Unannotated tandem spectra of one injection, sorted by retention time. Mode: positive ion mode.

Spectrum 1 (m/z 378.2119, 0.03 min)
  97.122=513
  99.125=785
  109.121=198
  113.138=418
  115.092=679
  123.130=473
  131.061=121
  141.071=222
  155.111=250
  157.129=485
  171.203=142
  231.176=181
  235.056=120
  248.211=611
  318.229=254
  343.203=284
  360.271=999
  361.217=749

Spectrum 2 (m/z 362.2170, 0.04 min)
  97.050=204
  111.102=76
  113.053=233
  169.112=52
  199.246=47
  232.290=112
  236.218=35
  285.242=69
  287.158=83
  295.060=57
  299.172=39
  302.320=43
  304.138=37
  316.344=66
  317.337=53
  327.297=153
  344.351=295
  345.205=999

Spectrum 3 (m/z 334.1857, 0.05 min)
  97.039=310
  99.119=143
  111.112=127
  113.084=217
  115.033=303
  123.135=152
  137.028=102
  149.045=146
  157.172=195
  167.162=243
  169.108=359
  171.049=242
  187.124=103
  204.174=122
  274.138=295
  299.147=187
  316.188=493
  317.227=999

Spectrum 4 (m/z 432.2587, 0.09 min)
  99.133=52
  113.104=73
  169.119=49
  203.091=49
  211.174=52
  275.269=49
  293.218=67
  303.268=98
  313.190=60
  335.128=69
  345.294=60
  373.226=117
  375.383=80
  387.439=83
  397.417=143
  398.254=125
  415.304=767
  416.281=999

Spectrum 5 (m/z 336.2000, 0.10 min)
  99.069=85
  115.087=99
  149.973=50
  188.238=44
  218.205=84
  222.231=114
  276.240=81
  278.158=58
  285.266=55
  290.274=105
  292.128=70
  294.177=98
  299.342=45
  300.240=100
  301.084=151
  317.682=105
  318.337=999
  319.237=330

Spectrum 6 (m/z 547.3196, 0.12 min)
  195.165=140
  267.231=100
  343.235=99
  357.253=144
  361.303=154
  405.393=94
  417.332=440
  427.375=153
  449.215=96
  459.323=101
  473.479=173
  487.414=217
  489.382=131
  511.469=97
  512.384=258
  529.281=999
  530.343=519
  536.448=128

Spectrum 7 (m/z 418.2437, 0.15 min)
  96.027=536
  97.065=721
  99.044=976
  99.954=549
  107.086=856
  110.069=567
  120.094=512
  123.081=999
  197.078=817

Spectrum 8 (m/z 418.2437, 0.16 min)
  99.115=72
  113.141=86
  123.078=77
  275.158=82
  299.159=85
  342.193=94
  345.200=95
  347.299=85
  357.416=81
  359.297=230
  361.289=79
  373.340=155
  375.304=115
  383.339=165
  384.279=85
  391.165=88
  401.238=999
  402.232=456

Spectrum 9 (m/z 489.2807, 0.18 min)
  255.177=147
  269.099=99
  283.153=117
  359.319=100
  369.209=104
  391.003=85
  401.305=239
  415.303=95
  429.165=169
  431.403=117
  433.174=112
  443.431=89
  445.225=125
  453.395=85
  454.211=146
  471.181=999
  472.238=592
  480.801=573

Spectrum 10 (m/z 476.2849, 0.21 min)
  123.059=115
  291.204=71
  329.266=60
  346.179=84
  347.201=120
  379.174=79
  389.250=86
  403.305=61
  415.391=74
  417.299=174
  419.297=125
  431.423=98
  433.346=67
  441.384=111
  442.299=69
  458.533=174
  459.369=999
  460.295=472

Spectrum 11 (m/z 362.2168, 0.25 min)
  97.102=237
  113.074=140
  115.143=43
  123.034=148
  141.170=54
  157.081=173
  215.126=94
  232.272=45
  271.299=50
  285.153=68
  295.288=77
  299.224=68
  311.227=68
  317.351=65
  343.265=98
  344.340=244
  345.202=999
  347.270=71

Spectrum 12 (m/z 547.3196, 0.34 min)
  265.213=131
  311.371=204
  313.277=159
  327.099=128
  416.340=131
  417.294=822
  427.207=243
  449.249=219
  459.354=216
  471.239=180
  473.347=259
  487.227=391
  489.292=229
  511.401=163
  512.381=226
  528.548=363
  529.402=999
  530.312=384

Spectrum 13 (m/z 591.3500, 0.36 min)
  289.225=201
  385.251=176
  387.274=214
  403.205=221
  461.379=689
  471.319=290
  487.429=179
  493.261=367
  503.226=308
  515.382=205
  531.293=529
  533.386=298
  545.508=193
  547.331=185
  556.153=327
  572.697=243
  573.467=999
  574.523=511

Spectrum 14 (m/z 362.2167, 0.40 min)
  97.095=159
  101.107=109
  113.066=168
  115.079=93
  123.165=112
  125.103=35
  141.126=43
  157.100=155
  215.234=54
  232.237=70
  271.148=38
  287.151=37
  295.222=53
  299.284=48
  316.855=40
  327.277=82
  343.968=189
  345.189=999

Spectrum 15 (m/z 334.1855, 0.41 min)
  101.119=366
  111.148=158
  113.069=245
  115.137=266
  123.105=129
  141.125=136
  149.077=190
  155.181=109
  157.154=88
  167.183=98
  169.170=414
  171.142=285
  257.129=167
  274.250=174
  298.179=106
  299.082=129
  316.259=727
  317.215=999

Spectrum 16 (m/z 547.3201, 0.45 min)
  303.262=131
  311.266=163
  329.004=125
  415.144=136
  416.346=122
  417.192=531
  427.248=246
  449.268=121
  459.352=170
  487.287=255
  489.400=235
  503.397=162
  511.439=135
  512.349=212
  528.573=235
  529.360=999
  530.386=708
  538.759=143

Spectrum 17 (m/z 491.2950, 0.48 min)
  111.141=224
  113.060=181
  115.154=124
  123.043=393
  139.032=154
  157.113=198
  215.172=140
  287.328=179
  362.324=647
  404.325=166
  429.468=184
  432.373=497
  441.295=147
  456.197=165
  457.264=377
  473.434=400
  474.385=999
  475.200=944

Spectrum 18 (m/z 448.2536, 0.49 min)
  99.042=134
  109.049=152
  111.065=119
  112.976=129
  115.058=167
  123.046=166
  141.069=136
  157.046=131
  169.089=337
  301.238=100
  318.241=368
  371.327=117
  381.284=100
  412.419=101
  413.236=315
  429.374=123
  430.386=385
  431.234=999

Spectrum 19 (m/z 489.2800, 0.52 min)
  271.291=112
  283.183=116
  297.291=116
  329.163=113
  357.232=120
  359.253=311
  369.229=161
  385.223=102
  401.338=136
  412.334=116
  415.197=111
  429.226=299
  453.481=114
  454.349=250
  470.327=93
  471.287=999
  472.362=883
  480.841=552

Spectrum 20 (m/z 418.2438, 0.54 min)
  97.065=788
  99.043=482
  113.059=529
  123.044=592
  123.081=999
  174.033=485
  179.105=741
  276.209=530
  284.705=570
  299.126=412
  357.227=486

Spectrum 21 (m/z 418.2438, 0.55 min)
  99.126=67
  151.176=69
  263.159=75
  271.191=84
  275.219=78
  289.234=78
  317.108=81
  319.340=76
  331.232=134
  359.261=234
  373.324=118
  375.308=128
  383.393=130
  384.321=182
  385.225=65
  400.449=123
  401.288=999
  402.283=508

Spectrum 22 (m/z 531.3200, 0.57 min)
  269.268=164
  285.163=161
  313.138=156
  325.291=220
  341.255=139
  399.225=161
  401.270=616
  411.305=283
  433.163=278
  443.414=303
  455.375=221
  471.335=277
  473.319=258
  487.398=216
  496.462=413
  512.444=211
  513.439=999
  514.476=764

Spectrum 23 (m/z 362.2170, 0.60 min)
  101.046=100
  111.113=111
  113.058=204
  115.102=84
  123.116=80
  141.140=44
  157.030=131
  171.124=52
  181.012=36
  215.162=32
  232.180=79
  295.292=54
  302.174=47
  326.312=48
  327.260=71
  344.313=198
  345.284=999
  347.339=36

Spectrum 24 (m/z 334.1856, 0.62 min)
  96.992=193
  99.078=145
  101.137=311
  109.102=222
  113.065=262
  115.059=261
  123.126=199
  141.139=111
  149.131=220
  155.177=106
  157.145=189
  167.060=185
  169.080=506
  171.079=313
  274.154=166
  299.193=320
  316.284=670
  317.144=999

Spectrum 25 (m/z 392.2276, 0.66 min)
  99.114=329
  111.102=155
  113.101=370
  115.070=209
  123.088=168
  149.078=142
  156.995=184
  171.192=138
  262.315=145
  318.326=122
  329.367=109
  332.372=175
  334.347=114
  356.426=164
  357.224=430
  373.364=216
  374.322=913
  375.302=999

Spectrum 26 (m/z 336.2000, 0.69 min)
  101.117=123
  111.142=46
  113.073=59
  115.155=95
  123.162=58
  157.030=56
  169.207=58
  178.219=42
  220.166=43
  222.261=98
  274.289=82
  278.186=83
  290.284=54
  292.201=68
  300.360=86
  301.342=60
  318.241=999
  319.312=383

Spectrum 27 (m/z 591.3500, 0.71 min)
  291.229=113
  345.342=105
  419.282=123
  431.297=109
  461.419=330
  487.254=109
  491.294=91
  493.269=121
  503.399=198
  515.388=102
  517.472=137
  531.495=223
  533.155=358
  547.408=144
  555.369=192
  556.397=173
  573.360=999
  574.486=245

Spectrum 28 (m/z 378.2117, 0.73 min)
  85.093=163
  95.063=265
  97.106=626
  99.057=999
  101.068=460
  111.102=220
  113.127=438
  115.062=556
  121.158=160
  122.986=484
  139.033=161
  141.124=217
  157.105=479
  231.154=275
  248.278=509
  318.321=256
  360.276=979
  361.179=540

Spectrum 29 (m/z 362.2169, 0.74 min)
  95.074=60
  97.084=181
  99.074=366
  101.076=96
  111.152=80
  113.011=205
  115.114=92
  123.096=54
  131.153=53
  141.063=50
  157.119=116
  232.285=96
  295.231=54
  302.123=73
  327.202=142
  344.158=295
  345.230=999
  347.317=55

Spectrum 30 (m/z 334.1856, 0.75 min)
  99.087=203
  101.063=230
  111.079=175
  113.094=134
  114.975=409
  123.160=123
  125.169=103
  126.994=107
  141.166=105
  157.115=162
  167.059=120
  169.202=163
  171.138=292
  204.130=110
  274.191=138
  299.187=182
  316.232=542
  317.135=999

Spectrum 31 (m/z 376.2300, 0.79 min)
  97.101=157
  99.072=392
  111.065=65
  113.072=121
  115.150=71
  123.149=63
  139.107=54
  141.130=59
  153.134=63
  157.078=504
  169.105=116
  299.208=58
  301.229=56
  313.185=61
  341.192=481
  357.408=75
  358.363=252
  359.230=999

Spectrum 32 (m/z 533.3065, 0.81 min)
  255.184=171
  343.230=275
  345.057=163
  347.179=160
  403.249=392
  435.185=256
  445.317=235
  459.387=202
  471.286=157
  473.257=432
  489.231=248
  497.362=262
  498.330=591
  514.702=237
  515.324=999
  516.392=743
  522.038=170
  524.925=841

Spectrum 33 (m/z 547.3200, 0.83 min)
  169.170=95
  311.358=100
  343.292=133
  401.320=99
  417.350=393
  449.095=128
  453.273=103
  459.339=127
  470.457=102
  473.385=105
  487.420=176
  489.393=162
  503.392=103
  511.392=102
  512.264=216
  528.682=169
  529.366=999
  530.314=473

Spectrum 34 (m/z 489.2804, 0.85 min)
  123.033=116
  285.099=118
  299.148=110
  313.234=130
  359.433=112
  369.190=139
  385.238=129
  391.129=160
  401.289=111
  431.162=211
  433.300=109
  445.255=117
  453.200=164
  454.235=227
  470.472=163
  471.268=999
  472.293=857
  480.904=603

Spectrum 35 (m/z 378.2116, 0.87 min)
  95.074=290
  97.081=813
  99.113=901
  101.123=540
  111.148=512
  113.134=439
  115.053=680
  123.041=792
  141.128=599
  157.160=737
  159.153=232
  248.205=801
  289.283=215
  327.341=209
  334.106=263
  359.402=224
  360.300=999
  361.245=946

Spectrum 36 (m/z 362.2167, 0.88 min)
  97.109=200
  99.028=253
  101.133=120
  109.092=53
  111.133=72
  113.048=117
  115.087=123
  123.147=98
  137.130=46
  139.100=33
  157.139=138
  181.133=76
  215.204=60
  232.265=57
  289.349=35
  295.274=39
  326.965=184
  345.184=999

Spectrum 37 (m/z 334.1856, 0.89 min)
  97.126=317
  99.028=163
  101.127=366
  109.077=225
  111.097=133
  115.092=240
  125.025=117
  131.091=143
  141.143=122
  149.169=347
  157.119=511
  167.152=131
  169.199=438
  171.042=244
  204.029=171
  298.121=151
  316.301=583
  317.242=999

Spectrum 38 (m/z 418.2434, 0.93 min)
  99.078=77
  137.118=75
  275.231=73
  289.086=106
  319.329=68
  321.175=83
  331.194=124
  345.051=66
  359.226=318
  361.305=127
  363.283=81
  373.335=87
  375.410=106
  383.330=179
  384.247=125
  400.373=103
  401.297=999
  402.302=446

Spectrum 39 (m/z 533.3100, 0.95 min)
  211.142=90
  266.982=79
  301.222=86
  343.249=130
  403.361=274
  413.243=79
  435.275=138
  445.280=217
  457.475=169
  459.077=96
  473.325=341
  475.260=132
  497.401=86
  498.327=226
  514.670=220
  515.378=999
  516.404=350
  524.862=398

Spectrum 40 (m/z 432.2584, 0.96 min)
  99.113=79
  123.162=90
  127.013=77
  137.052=93
  293.309=72
  303.277=91
  319.182=70
  335.175=90
  373.231=172
  375.346=102
  387.348=174
  389.259=98
  397.407=91
  398.326=104
  405.356=72
  414.408=99
  415.321=999
  416.278=870

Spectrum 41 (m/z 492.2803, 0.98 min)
  109.112=94
  111.095=113
  113.111=124
  123.077=165
  157.043=167
  169.157=95
  199.242=88
  319.137=102
  361.141=97
  362.269=536
  403.186=123
  417.260=108
  429.320=122
  432.086=251
  457.353=348
  473.478=351
  474.391=999
  475.277=785

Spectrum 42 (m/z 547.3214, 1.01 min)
  237.272=140
  311.273=204
  341.188=132
  343.088=162
  417.323=594
  427.344=178
  449.242=208
  459.385=140
  473.221=146
  487.371=358
  489.378=182
  501.372=119
  503.355=116
  511.453=195
  512.320=410
  528.403=274
  529.355=999
  530.331=718

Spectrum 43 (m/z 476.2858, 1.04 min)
  113.023=53
  157.107=63
  255.207=44
  276.970=64
  346.202=56
  347.253=88
  379.172=52
  400.248=49
  415.321=56
  417.339=126
  419.307=112
  431.359=51
  433.283=56
  441.378=96
  442.293=93
  458.352=131
  459.288=999
  460.247=368

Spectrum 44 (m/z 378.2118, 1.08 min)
  95.127=244
  97.085=567
  101.041=261
  109.088=140
  113.099=542
  115.124=547
  117.114=120
  123.071=342
  131.139=124
  137.136=140
  141.137=309
  157.174=332
  181.233=133
  231.086=193
  248.229=476
  318.314=323
  360.158=999
  361.294=805

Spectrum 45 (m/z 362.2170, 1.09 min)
  97.115=174
  101.040=113
  109.126=66
  113.104=242
  115.042=84
  123.136=78
  157.081=172
  215.166=41
  232.149=62
  243.214=39
  284.841=40
  287.220=44
  295.324=43
  299.227=41
  302.362=53
  327.263=145
  344.141=254
  345.168=999

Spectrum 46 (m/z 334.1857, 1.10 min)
  99.085=211
  111.056=69
  113.121=135
  115.136=156
  139.131=65
  149.143=117
  155.137=108
  157.121=109
  167.152=134
  169.196=274
  171.168=241
  204.158=89
  257.255=76
  274.250=128
  292.313=68
  299.309=95
  316.232=472
  317.238=999

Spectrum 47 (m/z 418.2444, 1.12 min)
  91.877=489
  96.970=483
  97.065=633
  98.068=481
  99.044=999
  113.060=731
  123.080=823
  157.896=455
  213.014=429
  216.100=439
  401.172=519

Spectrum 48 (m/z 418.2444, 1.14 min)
  99.059=85
  123.150=103
  317.208=81
  319.326=91
  321.113=82
  331.207=112
  341.296=84
  342.308=106
  345.201=84
  359.276=208
  361.337=101
  363.210=72
  373.350=144
  383.360=246
  384.324=172
  400.350=106
  401.329=999
  402.335=483

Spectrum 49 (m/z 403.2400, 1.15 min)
  123.137=78
  183.108=72
  197.080=102
  199.067=59
  271.202=81
  283.295=99
  311.276=69
  326.343=58
  329.226=139
  343.065=143
  345.217=124
  357.208=93
  358.387=76
  359.323=67
  367.312=169
  368.306=114
  385.256=999
  386.258=566

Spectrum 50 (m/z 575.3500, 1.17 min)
  255.175=175
  259.233=124
  313.328=147
  329.288=122
  387.298=158
  443.283=197
  445.349=473
  477.216=272
  487.371=145
  499.304=178
  501.353=140
  515.278=210
  517.311=333
  539.462=203
  540.407=269
  556.730=287
  557.416=999
  558.396=411

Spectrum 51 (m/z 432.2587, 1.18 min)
  113.105=59
  127.062=74
  168.938=60
  289.122=74
  303.225=109
  313.191=82
  319.220=67
  335.161=77
  345.206=86
  356.302=84
  373.350=105
  375.362=77
  387.329=79
  389.412=62
  397.339=124
  398.358=111
  415.353=999
  416.309=821

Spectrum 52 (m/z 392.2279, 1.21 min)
  97.120=175
  99.126=192
  113.106=350
  115.083=203
  127.077=111
  131.150=101
  141.108=114
  149.054=100
  157.175=256
  329.189=141
  332.197=147
  334.279=112
  341.231=110
  356.327=130
  357.242=344
  373.317=269
  374.201=666
  375.194=999

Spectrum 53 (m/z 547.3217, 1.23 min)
  229.162=128
  269.166=121
  311.315=260
  361.322=119
  417.188=640
  427.188=247
  447.298=137
  449.089=232
  452.355=155
  459.229=175
  485.437=179
  487.319=232
  489.381=181
  511.339=116
  512.318=255
  528.712=338
  529.329=999
  530.338=468

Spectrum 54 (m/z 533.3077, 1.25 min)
  310.958=82
  329.265=79
  343.283=227
  363.332=80
  385.117=111
  403.244=417
  413.295=91
  435.188=146
  439.347=134
  445.375=98
  473.293=225
  475.382=163
  497.441=160
  498.334=267
  515.388=999
  516.425=476
  522.013=150
  525.000=516

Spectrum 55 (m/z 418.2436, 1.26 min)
  99.058=151
  109.091=72
  111.132=53
  115.142=60
  123.149=98
  157.027=102
  171.039=54
  179.096=58
  227.174=49
  288.343=57
  323.214=45
  330.333=54
  341.270=170
  343.230=64
  358.231=61
  383.302=361
  400.408=209
  401.277=999

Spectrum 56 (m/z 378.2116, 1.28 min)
  85.105=264
  97.017=484
  99.130=799
  101.131=503
  111.103=441
  113.122=598
  115.122=586
  123.157=501
  137.091=162
  141.119=353
  142.140=270
  157.049=964
  248.196=466
  318.322=197
  342.361=176
  343.245=282
  360.381=860
  361.179=999

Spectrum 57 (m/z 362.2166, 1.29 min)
  99.064=221
  101.124=100
  109.146=38
  111.135=128
  113.033=210
  123.113=133
  137.094=41
  139.165=32
  141.148=58
  156.937=158
  165.135=43
  215.180=40
  232.217=67
  295.203=69
  302.243=33
  327.238=85
  344.087=295
  345.163=999

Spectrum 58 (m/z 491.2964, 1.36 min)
  111.126=174
  113.058=160
  115.121=112
  123.072=282
  127.115=120
  139.149=122
  157.087=309
  169.028=119
  253.247=137
  362.284=660
  415.260=117
  425.371=125
  432.370=246
  445.409=108
  457.348=325
  473.414=534
  474.426=999
  475.285=649

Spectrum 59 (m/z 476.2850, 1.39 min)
  137.171=53
  157.095=66
  345.150=63
  346.245=62
  347.193=114
  357.236=65
  363.317=56
  389.304=61
  403.301=63
  417.297=125
  419.201=87
  431.431=60
  433.351=65
  441.333=89
  442.275=117
  458.539=168
  459.362=999
  460.382=398

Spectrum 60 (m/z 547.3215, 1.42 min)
  283.141=107
  343.308=111
  357.307=110
  405.310=115
  417.288=490
  427.258=117
  447.378=106
  449.221=204
  473.299=127
  485.187=133
  487.372=136
  489.346=201
  501.385=142
  511.363=168
  512.313=181
  528.541=262
  529.406=999
  530.283=447

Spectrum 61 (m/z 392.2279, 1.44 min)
  97.077=293
  99.051=276
  101.082=143
  111.114=139
  113.111=257
  115.083=180
  127.150=146
  149.120=185
  157.103=354
  171.086=144
  262.164=141
  329.215=161
  332.309=136
  346.282=137
  357.279=412
  373.240=204
  374.373=950
  375.309=999

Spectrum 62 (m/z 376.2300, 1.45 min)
  97.082=141
  99.041=452
  111.087=87
  113.148=137
  115.144=67
  123.136=71
  157.105=534
  169.195=97
  171.206=100
  181.120=54
  299.176=89
  313.330=58
  316.323=48
  325.333=52
  341.223=437
  357.423=67
  358.364=249
  359.218=999

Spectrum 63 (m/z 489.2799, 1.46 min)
  271.327=88
  283.198=74
  285.291=90
  359.178=171
  369.239=74
  391.159=101
  401.251=182
  412.306=75
  427.328=73
  429.425=116
  431.303=169
  443.414=115
  453.344=70
  454.392=132
  470.542=219
  471.359=999
  472.311=438
  480.886=455

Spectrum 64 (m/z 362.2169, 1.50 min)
  95.093=52
  99.081=250
  111.101=68
  115.080=61
  123.078=122
  133.150=27
  141.148=45
  151.112=28
  157.135=149
  181.119=50
  183.167=36
  215.146=73
  232.147=52
  245.159=28
  302.242=63
  327.254=89
  344.139=258
  345.197=999

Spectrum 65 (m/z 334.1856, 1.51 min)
  97.134=259
  99.102=314
  101.078=180
  109.062=218
  111.019=107
  113.134=377
  123.109=158
  149.141=155
  155.152=113
  157.136=194
  169.135=374
  171.122=325
  204.173=111
  272.140=110
  274.266=114
  299.158=234
  316.266=723
  317.233=999

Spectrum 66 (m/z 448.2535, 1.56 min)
  97.018=112
  99.069=226
  109.084=143
  113.140=166
  115.064=250
  123.100=193
  125.053=104
  141.145=125
  157.156=141
  169.141=404
  187.106=149
  204.143=145
  318.199=424
  371.174=183
  413.199=363
  429.255=205
  430.392=331
  431.232=999

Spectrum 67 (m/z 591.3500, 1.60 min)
  287.096=115
  329.287=121
  363.289=170
  445.353=122
  459.283=152
  461.274=660
  471.278=234
  477.240=123
  493.156=198
  497.270=122
  503.405=259
  517.307=132
  531.257=305
  533.373=236
  545.426=131
  556.411=229
  573.345=999
  574.430=330

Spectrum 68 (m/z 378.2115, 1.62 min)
  99.073=636
  101.119=305
  111.110=447
  115.144=619
  137.170=236
  141.069=521
  153.083=183
  155.119=311
  157.193=517
  179.217=149
  222.199=141
  231.238=229
  248.252=475
  318.313=180
  342.994=265
  359.438=147
  360.402=999
  361.288=923

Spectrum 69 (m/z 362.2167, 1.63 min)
  97.080=199
  99.099=206
  109.117=58
  111.065=89
  113.097=127
  115.118=76
  123.077=125
  139.004=49
  141.159=51
  157.115=221
  181.152=58
  232.204=57
  295.181=54
  302.203=61
  327.306=135
  343.360=57
  344.346=229
  345.255=999

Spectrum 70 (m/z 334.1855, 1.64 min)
  97.110=416
  99.109=383
  101.062=593
  109.145=271
  113.092=296
  115.061=251
  123.166=152
  131.067=126
  139.159=128
  149.034=172
  169.158=384
  171.105=275
  185.205=126
  215.225=130
  276.232=190
  299.148=387
  316.192=940
  317.167=999

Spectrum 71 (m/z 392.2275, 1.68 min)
  97.096=240
  99.009=296
  101.140=130
  113.105=264
  115.040=206
  123.106=119
  127.154=155
  149.059=119
  153.141=120
  157.128=227
  169.143=113
  334.246=135
  341.264=160
  348.320=113
  357.163=430
  373.345=224
  374.309=926
  375.216=999

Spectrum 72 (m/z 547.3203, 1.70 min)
  237.185=163
  311.291=137
  327.330=130
  357.263=135
  387.300=196
  417.314=538
  449.097=210
  459.329=145
  471.347=133
  473.427=177
  487.287=270
  489.371=302
  511.374=172
  512.432=304
  528.657=378
  529.433=999
  530.415=551
  547.326=151

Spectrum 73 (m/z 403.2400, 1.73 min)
  197.226=121
  211.185=82
  255.224=185
  270.971=81
  283.204=157
  315.159=135
  326.062=101
  329.255=189
  343.146=260
  345.318=140
  347.186=133
  357.173=127
  359.249=103
  361.293=93
  367.241=102
  375.267=84
  385.199=999
  386.171=807

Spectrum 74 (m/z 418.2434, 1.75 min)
  123.143=127
  139.097=70
  271.177=76
  275.207=71
  289.208=121
  319.235=101
  331.374=150
  359.259=175
  361.096=199
  363.301=84
  375.326=78
  377.338=93
  383.103=115
  384.258=155
  391.335=109
  400.703=132
  401.341=999
  402.280=436

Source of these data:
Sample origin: Homo sapiens
Mass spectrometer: LTQ Orbitrap Velos
Study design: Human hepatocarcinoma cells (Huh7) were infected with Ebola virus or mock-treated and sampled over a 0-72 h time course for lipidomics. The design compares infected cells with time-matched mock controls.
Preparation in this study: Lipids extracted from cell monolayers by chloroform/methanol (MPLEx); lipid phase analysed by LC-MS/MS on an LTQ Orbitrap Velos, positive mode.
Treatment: mock infection (no virus)
Time: 24 h
Material: hepatocarcinoma cell line cells
Method: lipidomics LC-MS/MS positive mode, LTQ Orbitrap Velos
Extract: chloroform/methanol lipid phase (MPLEx)
Title: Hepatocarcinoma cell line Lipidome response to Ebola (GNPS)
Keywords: omics, lipidomics, Ebola
Accession: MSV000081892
